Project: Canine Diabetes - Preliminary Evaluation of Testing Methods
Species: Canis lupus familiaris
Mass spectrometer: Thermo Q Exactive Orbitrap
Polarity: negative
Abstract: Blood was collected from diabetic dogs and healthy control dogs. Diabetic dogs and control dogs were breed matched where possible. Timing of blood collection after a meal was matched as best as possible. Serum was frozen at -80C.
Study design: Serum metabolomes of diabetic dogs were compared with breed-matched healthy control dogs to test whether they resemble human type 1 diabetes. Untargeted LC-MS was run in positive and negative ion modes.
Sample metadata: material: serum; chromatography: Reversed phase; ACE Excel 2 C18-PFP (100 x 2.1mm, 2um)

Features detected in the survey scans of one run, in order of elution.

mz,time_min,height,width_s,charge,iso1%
179.0712,11.11,1.4e5,5,-,-
180.8996,11.11,1.0e5,83,-,-
251.1287,11.11,9.5e4,4,-,-
180.0795,11.11,9.4e4,5,-,-
361.1325,11.11,6.8e4,6,1,16
213.1495,11.11,5.2e4,4,-,-
181.0874,11.11,3.8e4,4,-,-
239.1288,11.13,1.6e5,4,-,-
241.1445,11.13,1.1e5,4,-,-
258.9156,11.13,7.8e4,85,-,-
307.1300,11.14,2.4e5,3,-,-
190.0509,11.14,9.4e4,3,-,-
239.0596,11.16,2.3e5,3,-,-
373.1680,11.16,6.0e4,6,1,25
453.2857,11.16,5.4e4,3,-,-
240.0594,11.16,3.8e4,3,-,-
301.1656,11.16,3.6e4,5,-,-
288.1452,11.17,2.8e5,4,-,-
187.0975,11.17,1.4e5,4,-,-
214.0722,11.17,1.4e5,4,-,-
186.0560,11.17,7.3e4,4,-,-
321.1473,11.17,6.9e4,5,-,-
298.9428,11.17,6.8e4,6,-,-
243.1600,11.17,5.8e4,4,-,-
121.9441,11.17,4.3e4,31,-,-
401.0877,11.18,1.2e5,3,-,-
185.1182,11.22,1.4e5,8,1,9
237.0744,11.22,1.0e5,4,1,14
125.0972,11.22,8.1e4,4,-,-
299.1863,11.22,4.8e4,4,-,-
211.1339,11.22,4.3e4,4,-,-
243.1024,11.23,1.7e5,3,-,-
353.2332,11.23,6.0e4,3,-,-
393.1670,11.26,9.3e4,3,-,-
278.9159,11.26,4.3e4,10,-,-
401.1717,11.26,4.2e4,3,-,-
227.1288,11.27,3.6e5,4,1,13
377.2001,11.27,1.3e5,10,1,18
339.1811,11.27,1.0e5,3,-,-
251.1287,11.29,1.2e5,3,-,-
199.0975,11.29,5.7e4,5,-,-
288.1451,11.30,2.1e5,3,-,-
214.0721,11.30,1.7e5,3,-,-
171.0664,11.30,1.1e5,4,-,-
582.3409,11.30,5.5e4,4,1,29
280.1685,11.30,4.3e4,14,-,-
275.0595,11.32,2.7e5,6,1,12
253.1444,11.32,2.6e5,3,1,15
187.1339,11.32,1.8e5,3,-,-
290.1973,11.32,1.2e5,15,-,-
237.1132,11.32,4.4e4,3,-,-
275.1266,11.32,3.9e4,3,-,-
188.9515,11.33,8.4e4,5,-,-
82.9536,11.33,4.9e4,31,-,-
221.0818,11.34,2.1e5,4,-,-
136.8946,11.34,4.8e4,31,-,-
136.9098,11.34,4.6e4,83,-,-
146.9660,11.36,1.1e5,31,-,-
316.9477,11.36,5.5e4,31,-,-
393.1952,11.36,4.6e4,5,-,-
114.9897,11.39,6.1e4,227,-,-
355.1580,11.39,5.6e4,8,-,-
152.0354,11.39,4.7e4,7,-,-
245.1181,11.40,1.1e5,2,-,-
91.0547,11.42,3.9e5,4,-,-
400.0986,11.42,3.6e5,3,-,-
221.0820,11.42,3.2e5,3,1,15
349.1020,11.42,1.8e5,4,-,-
410.0536,11.42,1.2e5,3,-,-
462.0692,11.42,8.7e4,3,-,-
366.0495,11.42,7.2e4,3,-,-
98.9952,11.42,7.1e4,3,-,-
311.1859,11.42,6.8e4,6,-,-
364.0474,11.42,5.4e4,3,-,-
348.1666,11.42,4.8e4,3,-,-
157.0520,11.42,4.7e4,12,-,-
315.1806,11.43,2.6e5,3,-,-
302.0978,11.43,1.8e5,3,-,-
310.1295,11.43,1.6e5,2,-,-
145.0519,11.43,1.5e5,6,-,-
389.9959,11.43,1.4e5,3,-,-
360.1107,11.43,9.9e4,3,-,-
123.9021,11.43,6.6e4,5,-,-
107.0361,11.44,2.2e5,6,-,-
131.0362,11.44,1.0e5,8,-,-
253.1438,11.44,8.0e4,3,-,-
149.0467,11.44,5.2e4,6,-,-
186.0561,11.45,4.9e5,3,1,10
433.0929,11.45,4.6e5,3,-,-
349.1401,11.45,4.3e5,3,1,17
439.1098,11.45,3.2e5,3,-,-
399.1225,11.45,2.1e5,3,-,-
401.1108,11.45,1.6e5,3,-,-
130.0657,11.45,1.1e5,3,-,-
501.0807,11.45,8.1e4,3,-,-
451.0664,11.45,5.6e4,3,-,-
159.0670,11.45,3.7e4,12,-,-
379.2161,11.48,6.3e4,7,1,21
164.9272,11.49,2.8e5,68,-,-
248.9801,11.49,1.6e5,4,-,-
294.9855,11.49,6.7e4,4,-,-
75.0082,11.49,4.9e4,96,-,-
243.1600,11.51,3.7e5,3,1,14
387.2866,11.51,6.3e4,4,-,-
249.1130,11.51,6.2e4,3,-,-
265.1427,11.51,4.6e4,3,-,-
232.9146,11.52,5.0e4,64,-,-
350.2104,11.52,4.0e4,3,-,-
242.9433,11.54,3.3e5,67,-,-
310.9309,11.54,8.2e4,65,-,-
375.1943,11.55,1.1e5,12,1,21
331.2492,11.55,7.4e4,3,-,-
270.2074,11.55,5.3e4,3,-,-
503.2169,11.55,5.0e4,3,-,-
304.9139,11.55,4.9e4,39,-,-
277.1440,11.57,1.0e5,4,-,-
166.9243,11.57,8.7e4,67,-,-
308.9759,11.57,8.2e4,4,-,-
201.1496,11.57,6.8e4,4,-,-
164.9569,11.57,6.7e4,91,-,-
513.2452,11.57,6.7e4,3,-,-
146.9660,11.58,1.3e5,64,-,-
197.9631,11.58,8.9e4,62,-,-
265.1443,11.60,4.8e4,4,-,-
94.9247,11.60,4.4e4,28,-,-
180.1030,11.63,2.1e5,4,-,-
296.9991,11.63,9.0e4,7,1,18
251.0925,11.64,7.0e4,3,-,-
207.1026,11.64,5.3e4,3,-,-
387.1917,11.64,3.8e4,4,-,-
255.1601,11.65,3.6e5,3,1,14
397.2206,11.65,3.1e5,4,1,20
253.1445,11.65,1.7e5,3,-,-
365.2099,11.65,1.1e5,4,1,20
377.2000,11.65,9.0e4,7,1,22
178.9489,11.65,6.3e4,68,-,-
225.0774,11.65,4.4e4,5,-,-
465.2084,11.65,4.3e4,4,-,-
121.9441,11.65,4.3e4,63,-,-
285.2070,11.65,3.7e4,4,-,-
584.3567,11.67,3.2e5,5,1,32
195.9129,11.67,1.2e5,4,-,-
197.9099,11.67,1.1e5,4,-,-
331.2497,11.70,9.7e4,5,-,-
170.9442,11.70,6.4e4,88,-,-
311.2227,11.70,4.1e4,4,-,-
207.9310,11.74,3.7e4,104,-,-
335.1864,11.76,2.0e5,4,1,30
445.2960,11.76,1.6e5,3,-,-
93.0074,11.76,8.1e4,143,-,-
311.1863,11.77,1.8e5,4,1,15
193.0868,11.77,8.9e4,4,-,-
103.0398,11.79,4.0e4,5,-,-
354.1709,11.80,8.0e4,5,1,21
253.1808,11.80,4.3e4,4,-,-
325.2018,11.82,1.1e5,3,-,-
376.2256,11.83,2.0e5,4,-,-
187.1339,11.83,1.4e5,10,1,12
114.9898,11.83,6.1e4,125,-,-
351.1845,11.84,6.0e4,7,1,19
287.2228,11.84,5.3e4,3,-,-
241.1445,11.84,5.3e4,11,1,17
311.2228,11.86,4.2e5,4,1,20
207.1389,11.86,1.3e5,4,-,-
201.9912,11.88,1.4e5,4,-,-
267.1601,11.88,7.8e4,4,-,-
203.9882,11.88,4.2e4,4,-,-
331.2492,11.89,1.0e5,3,1,21
239.1652,11.90,1.8e5,3,-,-
307.1549,11.90,9.0e4,3,-,-
362.9695,11.92,6.1e4,7,-,-
117.0194,11.93,5.2e4,5,-,-
314.1609,11.95,1.8e5,4,-,-
119.9470,11.95,1.2e5,64,-,-
279.1587,11.95,1.2e5,5,1,18
240.0877,11.95,1.1e5,4,-,-
197.0818,11.95,6.4e4,4,-,-
220.9412,11.96,7.0e4,7,-,-
222.9383,11.98,4.1e4,8,-,-
180.9730,11.99,3.1e5,99,-,-
309.1707,12.01,4.1e5,4,1,19
183.1025,12.01,4.2e4,4,-,-
201.1496,12.01,4.1e4,4,-,-
213.1495,12.04,9.8e4,4,-,-
213.0557,12.05,4.5e4,3,-,-
251.1289,12.05,3.7e4,5,-,-
279.1599,12.07,7.2e4,3,-,-
313.2385,12.08,9.2e4,3,-,-
500.2781,12.08,6.8e4,6,1,32
236.1417,12.10,7.8e4,3,-,-
177.0920,12.10,7.1e4,3,-,-
269.1758,12.10,3.9e4,24,1,23
361.1631,12.11,3.6e5,3,1,19
236.1056,12.11,1.3e5,3,-,-
221.1543,12.11,1.3e5,3,-,-
329.1523,12.11,9.9e4,3,-,-
273.2071,12.11,6.6e4,3,-,-
429.1507,12.11,5.9e4,3,-,-
351.1344,12.11,4.9e4,3,-,-
295.1554,12.11,4.5e4,5,-,-
104.9537,12.12,2.1e5,90,-,-
180.8996,12.12,1.1e5,91,-,-
395.2435,12.12,7.6e4,3,-,-
92.9278,12.12,7.2e4,90,-,-
431.2208,12.12,5.5e4,3,-,-
285.1245,12.12,5.5e4,3,-,-
238.9316,12.12,4.8e4,81,-,-
94.9247,12.12,4.2e4,53,-,-
93.0074,12.14,8.4e4,227,-,-
165.0557,12.14,5.9e4,3,-,-
327.2178,12.14,4.7e4,4,-,-
377.2102,12.15,5.6e4,10,1,18
239.1652,12.17,1.8e5,4,-,-
377.1584,12.17,7.5e4,4,-,-
169.1233,12.17,5.5e4,4,-,-
207.1389,12.18,2.3e5,4,1,13
243.1964,12.20,6.7e4,4,-,-
307.1914,12.21,1.5e5,4,-,-
266.8885,12.21,8.6e4,9,1,10
356.9427,12.21,7.7e4,6,1,10
264.8908,12.21,7.1e4,8,-,-
307.1549,12.21,5.1e4,4,-,-
313.2384,12.26,2.6e5,4,1,22
281.1757,12.26,9.7e4,4,1,18
316.9476,12.26,5.8e4,88,-,-
287.2226,12.27,6.5e4,4,-,-
129.9758,12.29,2.4e5,98,-,-
355.1760,12.30,4.2e4,3,-,-
536.2992,12.32,7.1e4,3,-,-
343.2124,12.32,6.7e4,4,-,-
335.2226,12.32,3.8e4,6,-,-
435.2961,12.33,2.8e5,3,1,25
425.2677,12.33,9.4e4,3,-,-
136.8947,12.36,9.0e4,72,-,-
82.9536,12.36,5.9e4,90,-,-
309.1707,12.37,2.6e5,6,1,16
248.9603,12.37,1.8e5,99,-,-
512.2991,12.39,1.5e5,3,1,20
305.1757,12.42,9.4e4,4,-,-
277.1806,12.42,7.7e4,4,-,-
287.2227,12.42,6.6e4,4,-,-
313.2383,12.43,4.7e5,4,1,20
474.2625,12.43,3.9e4,3,-,-
381.2262,12.43,3.9e4,4,-,-
310.8385,12.45,5.8e4,9,-,-
368.9764,12.45,5.4e4,10,-,-
271.1914,12.48,1.7e5,3,-,-
589.3335,12.48,4.7e4,7,1,21
498.2629,12.49,5.6e4,3,-,-
309.1707,12.51,3.4e5,3,1,20
90.9332,12.51,7.7e4,60,-,-
283.1913,12.52,2.9e5,3,1,16
315.2540,12.52,5.6e4,4,-,-
239.1651,12.54,1.6e5,4,1,15
437.2403,12.54,1.0e5,4,1,24
488.2379,12.54,7.7e4,5,1,26
586.3147,12.55,2.3e5,3,1,28
283.1551,12.55,6.0e4,4,-,-
580.2864,12.56,1.3e5,3,-,-
500.2783,12.56,1.1e5,6,1,28
564.3298,12.56,4.5e4,8,1,28
524.2781,12.56,4.3e4,6,1,29
191.1077,12.58,4.1e5,4,1,11
474.2624,12.58,2.5e5,4,1,25
307.1162,12.61,9.0e4,4,-,-
195.1389,12.61,5.8e4,4,-,-
307.1913,12.62,8.5e4,6,1,16
498.2628,12.62,7.6e4,4,-,-
255.1963,12.62,4.8e4,5,-,-
300.0668,12.64,6.9e4,4,1,15
290.0384,12.64,3.7e4,4,-,-
630.3021,12.65,9.2e4,4,1,34
552.2861,12.65,6.6e4,3,-,-
398.9364,12.67,1.1e5,7,-,-
286.0512,12.67,7.2e4,4,-,-
215.1650,12.67,6.4e4,4,-,-
586.3146,12.68,4.8e5,4,1,34
654.3016,12.68,4.3e4,4,-,-
412.9662,12.70,4.5e5,8,1,10
539.3181,12.70,9.9e4,7,-,-
346.9743,12.70,4.1e4,8,-,-
556.3254,12.71,2.6e5,4,-,-
368.9762,12.71,2.2e5,8,1,8
450.2625,12.71,1.4e5,3,1,21
239.1288,12.73,1.2e5,3,-,-
269.2120,12.73,5.2e4,3,-,-
239.1651,12.74,1.4e5,3,-,-
589.3334,12.74,4.3e4,11,1,27
500.2784,12.75,1.4e5,3,1,26
260.9161,12.75,1.1e5,87,-,-
328.9035,12.75,4.7e4,79,-,-
199.1338,12.75,3.8e4,4,-,-
393.1007,12.77,1.4e5,3,1,35
329.1524,12.77,1.0e5,3,-,-
429.1506,12.77,6.0e4,3,-,-
351.1342,12.77,5.9e4,3,-,-
595.2885,12.77,4.6e4,7,1,39
422.1041,12.77,4.2e4,3,-,-
383.2415,12.78,5.8e4,3,-,-
313.0784,12.80,3.7e5,4,1,22
619.2883,12.80,1.2e5,7,1,35
396.0006,12.80,4.6e4,4,-,-
526.2928,12.80,3.9e4,5,-,-
319.1911,12.81,6.3e4,3,-,-
305.1755,12.81,4.5e4,4,-,-
285.2069,12.82,2.4e5,4,1,20
379.1213,12.82,1.4e5,4,-,-
772.5137,12.82,9.5e4,4,-,-
325.2018,12.82,8.5e4,4,-,-
427.1268,12.82,6.3e4,4,-,-
182.8999,12.84,5.1e4,88,-,-
606.3021,12.85,2.4e5,6,1,32
528.2855,12.85,1.6e5,6,1,28
610.2453,12.85,9.3e4,6,1,37
307.1910,12.85,4.3e4,8,-,-
163.8974,12.87,4.5e5,40,-,-
526.3165,12.87,9.2e4,4,1,24
153.8685,12.87,8.6e4,36,-,-
155.8657,12.87,5.7e4,38,-,-
544.2671,12.90,1.5e5,6,1,30
249.1494,12.90,7.6e4,3,-,-
214.0510,12.90,5.4e4,3,-,-
568.2654,12.91,1.7e5,3,-,-
293.2121,12.91,1.2e5,3,1,22
280.1997,12.91,5.8e4,3,-,-
229.1808,12.91,4.4e4,4,-,-
246.8861,12.91,3.8e4,41,1,24
524.2779,12.93,3.0e5,3,1,29
92.0250,12.93,1.5e5,33,-,-
112.9986,12.93,1.4e5,23,-,-
249.1130,12.94,1.2e5,3,-,-
263.1651,12.94,1.2e5,3,1,16
383.2414,12.95,2.7e5,3,1,22
351.2305,12.95,1.1e5,3,-,-
307.1896,12.95,5.3e4,4,-,-
632.3179,12.97,4.6e5,4,1,29
554.3019,12.97,3.4e5,4,1,30
636.2608,12.97,2.1e5,4,1,35
297.2072,12.97,8.2e4,4,-,-
700.3053,12.97,6.2e4,4,-,-
712.2619,12.97,5.0e4,3,1,34
622.2890,12.97,4.5e4,4,-,-
656.3181,12.99,4.2e5,3,1,36
578.3020,12.99,3.0e5,3,1,30
295.1549,12.99,2.7e5,3,-,-
660.2613,12.99,2.0e5,3,1,42
724.3065,12.99,5.9e4,3,-,-
331.1905,12.99,4.6e4,8,-,-
171.9469,12.99,4.4e4,32,-,-
736.2615,12.99,4.2e4,3,-,-
646.2898,12.99,4.0e4,3,-,-
612.3300,13.01,2.9e5,4,1,34
293.2121,13.01,2.7e5,3,1,20
165.8944,13.01,1.5e5,42,-,-
279.1964,13.01,5.7e4,3,-,-
243.1965,13.01,3.8e4,3,-,-
276.9859,13.02,1.8e5,3,-,-
576.2034,13.04,2.5e5,3,1,30
135.8948,13.04,9.8e4,25,-,-
612.2542,13.04,6.9e4,3,-,-
624.2084,13.04,5.1e4,3,-,-
132.9002,13.04,4.8e4,24,-,-
161.9355,13.04,4.7e4,8,-,-
538.1280,13.04,4.3e4,33,-,-
568.2652,13.05,2.7e5,3,1,29
136.8915,13.05,2.6e5,20,1,12
160.9354,13.05,2.5e5,8,-,-
600.2034,13.05,1.4e5,3,-,-
146.9660,13.05,9.0e4,5,-,-
194.9057,13.05,8.0e4,7,-,-
159.9391,13.05,6.5e4,8,-,-
197.9631,13.05,5.9e4,6,-,-
594.3026,13.05,5.7e4,3,-,-
333.2071,13.06,3.0e5,3,1,21
99.9255,13.06,2.1e5,46,-,-
119.9470,13.06,8.1e4,6,-,-
162.9309,13.06,4.9e4,7,-,-
211.1703,13.08,4.4e5,3,1,13
119.9075,13.08,3.3e5,40,-,-
184.9158,13.08,2.3e5,29,-,-
121.9046,13.08,1.1e5,36,-,-
216.8534,13.08,1.0e5,14,1,21
164.8972,13.08,5.2e4,39,-,-
120.9076,13.08,3.9e4,40,-,-
271.2278,13.09,9.0e4,5,-,-
313.2384,13.09,7.1e4,3,-,-
612.3304,13.11,4.5e5,3,1,35
656.3180,13.11,4.1e5,5,1,32
660.2609,13.11,2.5e5,5,1,46
736.2604,13.11,4.9e4,5,-,-
578.3019,13.12,3.1e5,5,1,36
528.3043,13.12,1.4e5,5,-,-
196.0250,13.12,1.1e5,7,-,-
118.9236,13.12,9.9e4,28,-,-
130.9362,13.12,8.8e4,15,-,-
526.2932,13.13,4.1e5,3,1,30
504.3050,13.13,2.9e5,4,-,-
712.2621,13.13,8.8e4,6,1,33
361.1636,13.13,7.3e4,3,-,-
393.1005,13.13,4.9e4,3,-,-
